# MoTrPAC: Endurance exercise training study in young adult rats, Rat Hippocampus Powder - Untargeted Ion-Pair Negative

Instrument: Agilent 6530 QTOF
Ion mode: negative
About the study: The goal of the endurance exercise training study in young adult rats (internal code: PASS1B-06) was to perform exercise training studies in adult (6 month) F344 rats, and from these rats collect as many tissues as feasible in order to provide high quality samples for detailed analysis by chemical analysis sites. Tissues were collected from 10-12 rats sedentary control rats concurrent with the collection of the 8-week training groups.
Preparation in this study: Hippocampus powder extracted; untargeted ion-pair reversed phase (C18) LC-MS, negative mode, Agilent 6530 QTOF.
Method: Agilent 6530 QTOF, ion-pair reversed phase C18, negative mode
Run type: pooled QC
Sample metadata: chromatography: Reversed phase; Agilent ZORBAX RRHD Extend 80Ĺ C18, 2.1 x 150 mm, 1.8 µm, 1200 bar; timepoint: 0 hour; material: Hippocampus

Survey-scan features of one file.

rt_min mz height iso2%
0.75 1037.931 2.8e3 -
1.00 593.021 8.4e3 -
1.00 627.015 6.5e3 -
1.00 545.014 4.4e3 -
1.00 562.988 3.2e3 -
1.00 684.975 2.9e3 -
1.02 870.977 8.3e3 -
1.02 1019.006 8.0e3 -
1.02 1061.015 7.6e3 -
1.02 675.022 6.8e3 -
1.02 608.993 6.4e3 -
1.02 970.995 5.6e3 -
1.02 873.015 5.2e3 -
1.02 642.989 4.8e3 -
1.02 447.034 4.5e3 -
1.02 693.035 4.2e3 -
1.02 1037.007 3.9e3 -
1.02 1068.975 3.7e3 -
1.02 1150.978 3.7e3 -
1.02 1119.006 3.6e3 -
1.02 1012.982 3.6e3 -
1.02 1159.997 3.6e3 -
1.02 611.036 3.6e3 -
1.02 463.009 3.5e3 -
1.02 906.969 3.0e3 -
1.02 677.040 2.8e3 -
1.02 1096.989 2.7e3 -
1.03 731.010 1.2e5 -
1.03 633.033 7.1e4 6
1.03 715.036 6.8e4 8
1.03 551.030 6.7e4 -
1.03 895.015 6.7e4 -
1.03 977.017 5.1e4 16
1.03 797.038 4.4e4 -
1.03 1059.020 3.3e4 -
1.03 879.041 2.9e4 -
1.03 961.043 2.3e4 -
1.03 1141.022 2.1e4 -
1.03 1043.046 1.4e4 -
1.03 1125.045 8.7e3 -
1.03 470.031 7.0e3 -
1.03 724.990 4.5e3 -
1.03 1067.003 3.1e3 -
1.03 1116.496 2.9e3 -
1.03 848.964 2.7e3 -
1.05 649.007 1.2e5 -
1.05 485.001 4.9e4 -
1.05 305.022 3.6e4 -
1.05 500.975 2.4e4 -
1.05 666.980 1.9e4 -
1.05 733.010 1.7e4 -
1.05 651.008 1.5e4 -
1.05 569.005 1.1e4 -
1.05 583.981 1.1e4 -
1.05 388.028 5.9e3 -
1.05 502.974 4.8e3 -
1.05 749.986 4.5e3 -
1.05 404.998 3.7e3 -
1.07 992.991 6.0e4 24
1.07 141.017 3.6e4 -
1.07 584.978 1.2e4 -
1.07 614.925 5.7e3 -
1.07 59.015 4.6e3 -
1.07 1041.979 4.5e3 -
1.07 404.002 4.4e3 -
1.07 833.066 3.7e3 -
1.07 915.067 2.7e3 -
1.08 746.983 1.0e5 20
1.08 828.986 8.8e4 23
1.08 926.962 6.5e4 27
1.08 844.960 6.0e4 30
1.08 762.957 5.5e4 30
1.08 1008.965 5.4e4 29
1.08 1074.994 4.3e4 -
1.08 680.954 4.3e4 26
1.08 1090.968 4.2e4 31
1.08 1024.939 3.2e4 35
1.08 942.936 3.1e4 36
1.08 1172.970 3.0e4 33
1.08 1106.942 2.9e4 37
1.08 1156.996 2.8e4 -
1.08 860.934 2.6e4 38
1.08 598.952 2.4e4 27
1.08 1188.944 2.3e4 42
1.08 1040.913 1.3e4 41
1.08 696.928 1.3e4 36
1.08 320.996 1.1e4 -
1.08 958.910 1.0e4 54
1.08 876.908 8.6e3 49
1.08 1056.889 5.3e3 -
1.08 1123.979 4.9e3 -
1.08 1138.890 4.7e3 -
1.08 1131.969 4.6e3 -
1.08 1049.968 4.2e3 -
1.08 1173.473 3.7e3 -
1.08 1057.955 3.7e3 -
1.08 1098.958 3.4e3 -
1.08 1139.954 3.4e3 -
1.08 1091.472 3.3e3 -
1.08 1000.978 3.3e3 -
1.08 997.067 3.1e3 -
1.08 1132.473 3.1e3 -
1.08 974.886 2.7e3 -
1.08 1124.485 2.6e3 -
1.10 567.004 9.8e4 -
1.10 664.981 9.0e4 -
1.10 910.989 7.8e4 22
1.10 582.978 6.3e4 -
1.10 778.931 2.1e4 34
1.10 1122.916 1.5e4 41
1.10 418.972 1.0e4 14
1.10 516.949 6.7e3 31
1.10 794.905 5.2e3 -
1.10 1033.992 4.2e3 -
1.10 653.087 3.4e3 -
1.10 735.090 3.4e3 -
1.10 751.064 3.3e3 -
1.10 959.976 3.3e3 -
1.10 1147.950 3.2e3 -
1.10 817.091 3.1e3 -
1.10 667.983 3.1e3 -
1.10 1016.956 2.8e3 -
1.10 960.964 2.7e3 -
1.12 387.025 5.0e4 -
1.12 469.028 4.8e4 -
1.12 402.999 2.8e4 -
1.12 732.013 2.5e4 -
1.12 650.010 2.3e4 -
1.12 552.034 1.2e4 -
1.12 223.020 1.1e4 -
1.12 487.002 5.3e3 -
1.12 501.978 3.8e3 -
1.12 1180.958 3.5e3 -
1.12 763.084 3.3e3 -
1.13 813.012 9.1e4 15
1.13 1157.998 1.1e4 -
1.13 1060.023 1.1e4 -
1.13 897.013 1.1e4 -
1.13 798.042 1.0e4 -
1.13 1142.022 8.6e3 -
1.13 486.005 7.5e3 -
1.13 1164.982 5.4e3 -
1.13 1197.994 4.7e3 -
1.13 1082.981 4.5e3 -
1.13 1115.994 4.5e3 -
1.13 306.026 3.6e3 -
1.15 1034.982 1.3e4 -
1.15 1076.992 1.1e4 -
1.15 1132.963 8.8e3 -
1.15 1101.008 7.5e3 -
1.15 1183.005 5.1e3 -
1.15 1066.930 4.7e3 -
1.15 1126.016 2.9e3 -
1.15 619.016 2.7e3 -
1.15 1094.970 2.7e3 -
1.17 772.999 1.7e4 20
1.17 788.973 1.6e4 -
1.17 855.001 1.6e4 -
1.17 870.976 1.4e4 -
1.17 690.997 1.4e4 -
1.17 937.004 1.4e4 -
1.17 952.979 1.4e4 -
1.17 706.970 1.3e4 -
1.17 968.953 1.2e4 -
1.17 1116.985 1.1e4 -
1.17 1019.008 1.0e4 -
1.17 608.994 1.0e4 -
1.17 886.949 9.9e3 -
1.17 1050.958 9.5e3 -
1.17 804.947 8.5e3 -
1.17 675.023 8.3e3 -
1.17 526.991 7.9e3 -
1.17 624.968 7.6e3 -
1.17 757.025 7.2e3 -
1.17 593.021 7.1e3 -
1.17 722.944 6.4e3 -
1.17 921.030 6.3e3 -
1.17 839.027 6.2e3 -
1.17 511.017 5.5e3 -
1.17 1148.935 5.1e3 -
1.17 1003.032 4.9e3 -
1.17 984.927 4.6e3 -
1.17 1152.969 4.5e3 -
1.17 902.923 4.1e3 -
1.17 542.964 4.0e3 -
1.17 822.967 3.9e3 -
1.17 820.920 3.7e3 -
1.17 1176.972 3.7e3 -
1.17 693.011 3.2e3 -
1.17 923.042 3.1e3 -
1.17 1168.955 2.8e3 -
1.23 638.213 6.5e3 -
1.23 271.004 3.2e3 -
1.25 381.111 3.0e4 6
1.25 506.125 1.0e4 -
1.25 763.227 7.0e3 -
1.25 888.242 5.7e3 -
1.25 1013.254 4.8e3 -
1.25 1138.270 4.3e3 -
1.25 402.165 4.3e3 -
